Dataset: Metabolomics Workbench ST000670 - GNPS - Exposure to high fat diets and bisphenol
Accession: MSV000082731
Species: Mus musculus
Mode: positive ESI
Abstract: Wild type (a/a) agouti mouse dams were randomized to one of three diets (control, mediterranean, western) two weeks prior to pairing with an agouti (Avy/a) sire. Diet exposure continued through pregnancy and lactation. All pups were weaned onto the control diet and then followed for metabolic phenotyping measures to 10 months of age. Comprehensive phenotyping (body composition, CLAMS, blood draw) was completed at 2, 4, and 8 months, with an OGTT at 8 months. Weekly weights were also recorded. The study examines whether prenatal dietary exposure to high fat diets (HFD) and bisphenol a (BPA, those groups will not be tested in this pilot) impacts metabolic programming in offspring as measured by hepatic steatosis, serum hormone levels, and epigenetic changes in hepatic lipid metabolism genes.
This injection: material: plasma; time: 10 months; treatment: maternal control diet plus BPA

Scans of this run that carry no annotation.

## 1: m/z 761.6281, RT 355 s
strong (>30%): 725.5587 666.4847 542.4911
medium (5-30%): 703.5761 184.0731
weak (<5%): 761.6260

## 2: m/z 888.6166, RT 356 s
strong (>30%): 830.5726 628.5389 627.5326
medium (5-30%): 888.6211 603.5349 341.3037 184.0727
weak (<5%): 880.5843 342.3093

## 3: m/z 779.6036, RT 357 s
strong (>30%): 779.6079 738.5439 184.0729
medium (5-30%): 720.4645 597.4858 596.4735
weak (<5%): 756.5488 595.4742 574.4898 146.9807

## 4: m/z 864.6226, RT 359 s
strong (>30%): 828.5529 806.5704
medium (5-30%): 864.6239 769.4780 645.4858 184.0730

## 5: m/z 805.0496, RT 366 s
strong (>30%): 746.4838 622.4910 184.0739
medium (5-30%): 764.5386 745.4809 623.5049 621.4872 600.5071 146.9816
weak (<5%): 599.5042

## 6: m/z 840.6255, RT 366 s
strong (>30%): 826.5953 782.5708
medium (5-30%): 840.6155 184.0729
weak (<5%): 828.5579 805.5578 781.4781 657.4905

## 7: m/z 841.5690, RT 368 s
strong (>30%): 820.5807 806.5712 805.6245 783.5734 184.0720
medium (5-30%): 828.5544 820.5367 812.5633 805.5588 782.5638

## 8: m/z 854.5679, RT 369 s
strong (>30%): 854.5682
medium (5-30%): 841.6259 795.4887 783.5696 671.5016 184.0728
weak (<5%): 828.5420 820.5901 806.5857 805.6194

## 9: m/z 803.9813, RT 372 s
strong (>30%): 783.5729 755.6057 682.5616 184.0727
medium (5-30%): 784.5780 782.5706 755.5433 745.4760 520.5076 264.2690

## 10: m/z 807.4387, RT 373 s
strong (>30%): 184.0729
medium (5-30%): 804.9869 185.0753 184.9601 124.9998
weak (<5%): 496.3384 184.8640 184.8507 86.0974

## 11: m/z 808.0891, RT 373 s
strong (>30%): 184.0730
medium (5-30%): 185.0758
weak (<5%): 805.9849 186.0772 124.9996

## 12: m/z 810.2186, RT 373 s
strong (>30%): 185.0757 184.0729
medium (5-30%): 186.0772
weak (<5%): 807.9938 187.0797 124.9990

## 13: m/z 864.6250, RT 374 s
strong (>30%): 810.5825 806.5682
medium (5-30%): 864.6219 809.5805 184.0728
weak (<5%): 186.0775 185.0758

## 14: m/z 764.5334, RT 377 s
strong (>30%): 764.5280 758.5680 623.5043 579.5348 184.0730
weak (<5%): 496.3400 124.9989

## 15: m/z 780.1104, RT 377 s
strong (>30%): 764.5297 759.5721 758.5707 623.5040 579.5342
medium (5-30%): 760.5765 721.4785 597.4881 184.0733
weak (<5%): 185.0746

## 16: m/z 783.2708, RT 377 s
strong (>30%): 184.0733
medium (5-30%): 781.0671 185.0756 124.9999
weak (<5%): 496.3388 184.9603 184.8505 86.0977

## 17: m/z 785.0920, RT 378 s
strong (>30%): 184.0737
medium (5-30%): 783.5723 186.0778 185.0765
weak (<5%): 124.9998

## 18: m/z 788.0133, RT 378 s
strong (>30%): 785.5798
medium (5-30%): 186.0779 185.0765 184.0731

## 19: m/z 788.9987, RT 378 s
strong (>30%): 785.5793
medium (5-30%): 184.0739
weak (<5%): 786.5789 783.5679 186.0782 185.0753

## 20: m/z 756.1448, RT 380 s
strong (>30%): 720.5561 184.0731
weak (<5%): 186.0787 185.0768

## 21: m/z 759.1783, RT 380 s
strong (>30%): 184.0736
medium (5-30%): 757.1434 185.0759 184.9610 125.0001
weak (<5%): 756.1417 496.3403 184.8649 184.8512 86.0978

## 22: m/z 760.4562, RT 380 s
strong (>30%): 185.0765 184.0736
medium (5-30%): 758.1420 186.0780
weak (<5%): 124.9999

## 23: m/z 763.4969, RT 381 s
strong (>30%): 761.5793 184.0732
medium (5-30%): 186.0776 185.0763

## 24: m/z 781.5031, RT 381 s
strong (>30%): 763.5865 722.4845 184.0730
medium (5-30%): 761.5794 759.5723 758.5709 721.4789 598.4877 597.4863 576.5067

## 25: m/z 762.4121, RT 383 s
strong (>30%): 579.5356 186.0778 185.0762 184.0732
medium (5-30%): 187.0804

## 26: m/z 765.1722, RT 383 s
strong (>30%): 762.5842 580.5398
medium (5-30%): 624.5074 579.5357 186.0788 184.0741
weak (<5%): 761.5785 623.5034 185.0768

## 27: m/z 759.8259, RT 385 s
strong (>30%): 185.0762 184.0736
medium (5-30%): 757.1445 184.9609 125.0002
weak (<5%): 497.3440 86.0978

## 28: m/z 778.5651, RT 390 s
strong (>30%): 746.5695 579.5353
medium (5-30%): 778.5609 758.5713 637.5198 184.0732

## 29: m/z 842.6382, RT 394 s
strong (>30%): 834.6046 784.5881 184.0737
medium (5-30%): 842.6384

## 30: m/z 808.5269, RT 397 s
strong (>30%): 184.0732
medium (5-30%): 805.9979 185.0709 184.9603 125.0000
weak (<5%): 496.3402 185.1679 184.8644 184.8505 86.0976

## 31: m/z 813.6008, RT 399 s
strong (>30%): 813.6109 809.5891 184.0737
medium (5-30%): 185.0764
weak (<5%): 796.5854 186.0770 124.9992

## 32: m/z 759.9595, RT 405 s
strong (>30%): 184.0739
medium (5-30%): 758.1531 496.3412 185.0683 184.9611 125.0005
weak (<5%): 750.5456 609.5259 185.1678 184.8649

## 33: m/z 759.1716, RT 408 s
strong (>30%): 757.6212 184.0734
medium (5-30%): 744.5854 185.0760
weak (<5%): 757.5615 124.9994

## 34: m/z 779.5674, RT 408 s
strong (>30%): 761.5877 184.0732
medium (5-30%): 762.5942 185.0766
weak (<5%): 577.5181 504.3454 479.3322 478.3266 186.0768 124.9999

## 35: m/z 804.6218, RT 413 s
strong (>30%): 786.6274 718.5433 624.5737 577.5208 264.2692
medium (5-30%): 642.5819 606.5622
weak (<5%): 608.5811 282.2791 184.0730

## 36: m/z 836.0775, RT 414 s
strong (>30%): 184.0740
medium (5-30%): 832.5859 185.0771
weak (<5%): 833.9341 773.5100 649.5168 186.0787 125.0005

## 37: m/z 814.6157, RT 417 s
strong (>30%): 814.6183
medium (5-30%): 185.0768 184.0736
weak (<5%): 812.0063 187.0809 186.0781

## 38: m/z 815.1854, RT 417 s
strong (>30%): 186.0779 185.0765 184.0735
medium (5-30%): 813.6155 786.6030 187.0815
weak (<5%): 813.0109 812.0047 810.6042

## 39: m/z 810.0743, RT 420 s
strong (>30%): 184.0734
medium (5-30%): 808.0057 524.3713 185.0665 184.9605 125.0000
weak (<5%): 185.1670 184.8647 184.8508 86.0975

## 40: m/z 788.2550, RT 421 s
strong (>30%): 185.0765 184.0736
medium (5-30%): 786.0812 186.0779
weak (<5%): 124.9999

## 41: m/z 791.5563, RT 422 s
strong (>30%): 788.6066 185.0759 184.0732
medium (5-30%): 787.6047 650.5209 629.5905 187.0807 186.0777
weak (<5%): 748.5006 124.9985

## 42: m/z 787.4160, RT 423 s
strong (>30%): 184.0734
medium (5-30%): 785.0845 185.0762 125.0000
weak (<5%): 774.5998 525.3752 184.9608 86.0974

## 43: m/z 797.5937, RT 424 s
strong (>30%): 787.6051 786.6033 184.0735
medium (5-30%): 749.5134 185.0759
weak (<5%): 625.5167 502.3324 124.9996

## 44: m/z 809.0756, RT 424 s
strong (>30%): 797.6450 786.6040 750.5120 749.5087 626.5201 625.5168 184.0732
medium (5-30%): 787.6052 603.5340 146.9818

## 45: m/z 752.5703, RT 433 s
strong (>30%): 746.6085 184.0741
medium (5-30%): 752.5630 389.3059
weak (<5%): 611.5458 364.2609

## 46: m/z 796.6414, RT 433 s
strong (>30%): 746.6089 184.0743
medium (5-30%): 752.5624 655.5632 611.5447 389.3052
weak (<5%): 364.2622 185.0776 125.0002

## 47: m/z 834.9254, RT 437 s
strong (>30%): 820.6250 184.0733
medium (5-30%): 775.5259 762.6022 651.5341
weak (<5%): 831.9296 816.6688 776.5330 652.5391 629.5530

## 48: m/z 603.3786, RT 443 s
strong (>30%): 515.4150 329.2144
medium (5-30%): 532.4409 143.0164
weak (<5%): 532.4037 515.4662 347.2242 161.0271

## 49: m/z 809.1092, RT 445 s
strong (>30%): 796.6221 184.0737
medium (5-30%): 655.5712
weak (<5%): 788.6236

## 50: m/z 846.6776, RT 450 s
strong (>30%): 788.6209
medium (5-30%): 846.6682 791.6280 184.0736

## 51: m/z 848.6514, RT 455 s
strong (>30%): 848.6537 814.6328 184.0728
medium (5-30%): 790.6243
weak (<5%): 789.6207

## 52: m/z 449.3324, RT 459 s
strong (>30%): 449.3348 436.3479 429.3765 413.2654 391.2806 149.0238 59.0616
medium (5-30%): 177.9090 167.0419 165.0949

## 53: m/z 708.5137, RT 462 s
strong (>30%): 708.5140 663.4558 607.3929
medium (5-30%): 685.4380 551.3289 495.2671
weak (<5%): 439.2042

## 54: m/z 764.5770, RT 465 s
strong (>30%): 748.6224 184.0730
medium (5-30%): 641.5082 579.5372 185.0778 102.1279
weak (<5%): 748.5370 663.4562 607.3989 186.0790

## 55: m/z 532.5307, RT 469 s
strong (>30%): 532.5312 515.4163 329.2133 151.0957 143.0155
medium (5-30%): 333.3018 161.0260 115.0203 89.0603 55.0206

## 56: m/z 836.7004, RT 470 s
strong (>30%): 824.6508 777.5991 653.6054 184.0733
medium (5-30%): 776.5951 652.6017
weak (<5%): 813.6881

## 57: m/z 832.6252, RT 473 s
strong (>30%): 806.6096 665.5886
medium (5-30%): 774.6388 773.5130 691.6025 649.5206
weak (<5%): 446.3394 361.2745 184.0727

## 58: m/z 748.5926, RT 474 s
strong (>30%): 748.6013 607.5671
medium (5-30%): 184.0731

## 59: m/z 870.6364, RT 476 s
strong (>30%): 870.6352 866.6679
medium (5-30%): 812.6148 811.5614 687.5714 184.0729
weak (<5%): 810.6615 794.6775 793.6815 783.5984

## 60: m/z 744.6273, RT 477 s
strong (>30%): 744.6279 184.0730
medium (5-30%): 686.5754 669.5462 651.5327 387.2920 339.2874
weak (<5%): 686.4342 413.2740 313.2539

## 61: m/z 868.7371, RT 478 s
strong (>30%): 868.7361 810.6002 792.6716 630.6179 264.2686
medium (5-30%): 810.6801 612.6070 184.0724
weak (<5%): 282.2791 59.0621

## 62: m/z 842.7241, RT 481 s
strong (>30%): 816.6488
medium (5-30%): 184.0733
weak (<5%): 784.5844

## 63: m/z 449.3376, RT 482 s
strong (>30%): 449.3435 59.0626
medium (5-30%): 445.3707 445.2968 436.4008 436.3359 429.3738 427.3553 391.2867 279.1572

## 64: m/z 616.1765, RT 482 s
strong (>30%): 612.5569 577.5208 339.2899 313.2757
medium (5-30%): 616.1783 595.5288
weak (<5%): 265.2539

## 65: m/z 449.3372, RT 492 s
strong (>30%): 383.3315 59.0616
medium (5-30%): 449.3377 383.3634 383.2800
weak (<5%): 157.1012

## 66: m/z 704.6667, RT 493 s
strong (>30%): 668.5976
medium (5-30%): 628.6091 589.5237 576.5287
weak (<5%): 650.6279 646.6091 610.6000 553.4730 553.4536 262.2498

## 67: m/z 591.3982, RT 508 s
strong (>30%): 591.3932
medium (5-30%): 532.4402 529.4601 515.4095 508.5430 473.4012 347.1808 329.2158 259.1699 165.0553

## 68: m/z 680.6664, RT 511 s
strong (>30%): 680.6660 676.6226 670.6110 663.4551
medium (5-30%): 607.3901 551.3279 495.2675 59.0619
weak (<5%): 616.1692 439.2009

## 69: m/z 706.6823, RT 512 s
strong (>30%): 706.6829
medium (5-30%): 680.6678 663.4555 59.0626
weak (<5%): 676.6270 670.6120 630.6172 607.3908 551.3255 495.2705

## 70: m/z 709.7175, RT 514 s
strong (>30%): 709.7128 686.5801 654.6409 630.6138
medium (5-30%): 686.6138 648.6424 648.6024 636.6298 264.2668 88.1119

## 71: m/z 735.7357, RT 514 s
strong (>30%): 735.7310 709.7214 686.5738 654.6368 630.6207 88.1130
medium (5-30%): 648.6320 612.5993 264.2690 184.0738

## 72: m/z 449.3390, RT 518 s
strong (>30%): 413.2659
medium (5-30%): 449.3393 301.1399 59.0635
weak (<5%): 369.3547

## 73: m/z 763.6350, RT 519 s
strong (>30%): 739.6356 739.5676 703.5646 184.0724 59.0618
medium (5-30%): 739.3989 629.5463 616.1751 413.2692 185.0750

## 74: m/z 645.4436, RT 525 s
strong (>30%): 645.4467 618.6214
medium (5-30%): 636.6320 264.2691
weak (<5%): 600.6129 589.3803 354.3693 282.2799 252.2693 250.2535

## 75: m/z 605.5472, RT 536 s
strong (>30%): 605.5502 429.3727
medium (5-30%): 165.0905
weak (<5%): 429.2397 383.3325 335.1767 279.1138 205.1263 191.1042 163.1129

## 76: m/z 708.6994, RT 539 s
strong (>30%): 708.7004
medium (5-30%): 632.6346 632.5712 264.2696 59.0621
weak (<5%): 614.6266 575.5048 411.3483 409.3335 282.2812

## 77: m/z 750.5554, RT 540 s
strong (>30%): 750.5630 709.3846 708.7014
medium (5-30%): 708.6209 633.6413 88.1126
weak (<5%): 708.5196 663.4552 632.6372 575.5003

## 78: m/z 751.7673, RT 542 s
strong (>30%): 711.3828 710.3853
medium (5-30%): 751.7661 709.3809 609.6471 591.5751 88.1126
weak (<5%): 609.5732 339.2891 102.1280

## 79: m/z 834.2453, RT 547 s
strong (>30%): 832.5873 832.2481
medium (5-30%): 834.2446 832.7009 831.7056 773.5150 649.5219 355.0721 184.0739
weak (<5%): 657.5787

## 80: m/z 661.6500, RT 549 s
strong (>30%): 652.6619 634.6517 626.6166
medium (5-30%): 661.6463 635.6014 617.5905 360.3550 346.3382 337.2740
weak (<5%): 643.6059

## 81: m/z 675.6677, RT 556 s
strong (>30%): 640.6286 360.3524
medium (5-30%): 675.6658 658.6411 642.6688 642.4793 642.2811 641.6917
weak (<5%): 642.1117 642.0737

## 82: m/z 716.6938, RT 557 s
strong (>30%): 716.6930 711.5704 59.0622
medium (5-30%): 703.7000 343.2262
weak (<5%): 711.6307

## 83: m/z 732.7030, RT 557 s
strong (>30%): 716.6941
medium (5-30%): 732.6949 711.5690
weak (<5%): 716.6060 716.5694 703.6998 184.0712 88.1126

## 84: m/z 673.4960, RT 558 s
strong (>30%): 671.5757 638.6193 369.3524
medium (5-30%): 371.3562 370.3558 358.3357 303.2403 229.1951
weak (<5%): 636.5974 175.1469

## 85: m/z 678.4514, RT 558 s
strong (>30%): 643.6407 641.6340
medium (5-30%): 642.6369 361.3568 360.3531
weak (<5%): 362.3588

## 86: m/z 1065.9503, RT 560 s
strong (>30%): 640.6293 391.2852
medium (5-30%): 1065.9459 912.7660 895.7407 675.6671 615.4982 613.4828 279.1586 149.0226

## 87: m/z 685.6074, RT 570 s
strong (>30%): 685.6100 317.2094
medium (5-30%): 429.3726
weak (<5%): 650.6174 468.4114 383.3656 370.3572 369.3512 177.0918

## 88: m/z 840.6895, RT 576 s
strong (>30%): 840.7016 806.5709
medium (5-30%): 823.6780 760.5858 599.5040 543.4404 184.0724
weak (<5%): 782.5734 597.4868 545.4566

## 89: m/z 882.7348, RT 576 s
strong (>30%): 882.7288 864.7100
medium (5-30%): 864.5779 847.6985 840.7124 623.4986 599.4998 597.4825 591.4933 543.4388

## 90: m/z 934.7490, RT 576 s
strong (>30%): 934.7520 623.5058
medium (5-30%): 917.7244 882.7314 882.6739 882.6055 864.7072 613.4875 599.4977 337.2709

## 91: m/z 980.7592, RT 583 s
strong (>30%): 963.7327 808.5857
medium (5-30%): 980.7610 655.4928 291.2311
weak (<5%): 790.6905 749.5129 625.5190 184.0729

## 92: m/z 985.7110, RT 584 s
strong (>30%): 985.7145 963.7294
medium (5-30%): 980.7571 808.5848 655.4926 291.2317
weak (<5%): 981.2842 980.8206 677.4805 347.2595

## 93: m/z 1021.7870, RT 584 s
strong (>30%): 985.7151
medium (5-30%): 1021.7823 963.7354
weak (<5%): 985.8441 980.7578 895.7048

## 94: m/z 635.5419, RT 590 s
strong (>30%): 429.3727 369.3522
medium (5-30%): 635.5333 401.3347 205.1202 165.0908
weak (<5%): 534.3476 249.1874 177.0923 163.1097

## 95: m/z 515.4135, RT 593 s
strong (>30%): 492.4088 478.3926
medium (5-30%): 492.4353 475.2970 413.2764 391.2867 363.1763 329.2122 251.0483
weak (<5%): 88.1105

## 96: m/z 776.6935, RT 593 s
strong (>30%): 776.6987 708.6360 658.6520 640.6382 369.3531
medium (5-30%): 673.5947 663.4761 616.1767 371.3595 338.3451

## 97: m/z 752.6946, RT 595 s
strong (>30%): 723.6473 682.6166 369.3501
medium (5-30%): 752.6946 723.5850 723.4996 688.6912 665.6309 297.2494 88.1138

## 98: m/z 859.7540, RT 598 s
strong (>30%): 856.7388 849.6948
medium (5-30%): 859.7529 839.7080 599.5062 561.4893 559.4704
weak (<5%): 597.4864 573.4862 59.0622

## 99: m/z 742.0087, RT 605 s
strong (>30%): 742.0118
medium (5-30%): 659.9370 577.8535 576.8384
weak (<5%): 706.7110

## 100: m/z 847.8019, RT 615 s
strong (>30%): 602.5239 576.5091 575.5054 574.4932 573.4896 550.4939 549.4893 548.4778
medium (5-30%): 830.7350 547.4742

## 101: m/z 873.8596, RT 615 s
strong (>30%): 856.7472 602.5216 601.5203 600.5065 599.5034 576.5053 575.5021 574.4915 573.4888
medium (5-30%): 838.7383

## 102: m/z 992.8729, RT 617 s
strong (>30%): 992.8681 942.8493
medium (5-30%): 88.1126

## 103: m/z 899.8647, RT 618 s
strong (>30%): 882.7633 602.5219 601.5185 600.5073 599.5035
medium (5-30%): 896.9118 864.7549 604.5364 603.5405 576.5090

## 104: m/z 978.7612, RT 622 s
strong (>30%): 978.7601 948.8051 649.5215 603.5362 601.5212
medium (5-30%): 931.7795 651.5361 627.5374 625.5203 339.2908

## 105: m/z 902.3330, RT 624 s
strong (>30%): 902.3287 860.7735 602.5198 601.5167 597.8637 580.5295 579.5263 578.5232
medium (5-30%): 613.8942 603.5272

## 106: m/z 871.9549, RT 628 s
strong (>30%): 369.3517 367.3382
medium (5-30%): 688.6068 577.5218 575.5065
weak (<5%): 688.5194 671.5762 255.2107 233.2325 161.1334

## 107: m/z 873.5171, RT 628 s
strong (>30%): 601.5188 577.5189 575.5065 369.3535
medium (5-30%): 688.6016 603.5364 600.5114 599.5068 576.5078 367.3360

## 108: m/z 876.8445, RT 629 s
strong (>30%): 603.5275 602.5246 579.5270 578.5234 577.5134 576.5086 575.5045
medium (5-30%): 859.7697 605.5432 601.5201

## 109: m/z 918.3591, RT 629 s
strong (>30%): 918.3543 613.8937
medium (5-30%): 614.9012 612.8886 611.8825
weak (<5%): 916.3423

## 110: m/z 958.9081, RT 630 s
strong (>30%): 944.8685 102.1285
medium (5-30%): 945.3773 577.5216
weak (<5%): 924.8047 625.5246 603.5323

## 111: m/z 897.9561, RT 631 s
strong (>30%): 883.7769
medium (5-30%): 601.5198 599.5039 577.5234
weak (<5%): 865.7687 810.6050 625.5200 600.5117 551.5059 369.3522

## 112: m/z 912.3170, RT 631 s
strong (>30%): 912.3173
medium (5-30%): 898.7853 895.7770 883.7762 613.5186 610.8746 609.8685 608.8622 607.8552 591.5360

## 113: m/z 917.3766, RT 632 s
strong (>30%): 613.8944 612.8881
medium (5-30%): 611.8805
weak (<5%): 912.8020 912.3196 614.8967

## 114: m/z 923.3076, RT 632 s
strong (>30%): 923.3089 917.3471 613.8922 612.8857
medium (5-30%): 614.8996 611.8821
weak (<5%): 918.3563 917.7572

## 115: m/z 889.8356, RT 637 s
strong (>30%): 602.5211 601.5211 592.5396 591.5382 590.5231 589.5209
medium (5-30%): 615.5390 604.5405 603.5356 575.5069

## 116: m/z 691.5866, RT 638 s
strong (>30%): 370.3558 369.3522
weak (<5%): 674.5977 287.2739 259.2423 243.2108 175.1481 161.1324 147.1170 135.1168

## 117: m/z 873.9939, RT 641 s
strong (>30%): 601.5210 577.5227 576.5073 575.5051
medium (5-30%): 856.7745 856.7473 786.6100 603.5377 600.5086 574.4974

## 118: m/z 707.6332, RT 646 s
strong (>30%): 386.3785 385.3756 384.3709
medium (5-30%): 383.3683
weak (<5%): 274.2639 258.2286 244.2126 162.1348 161.1326 148.1196
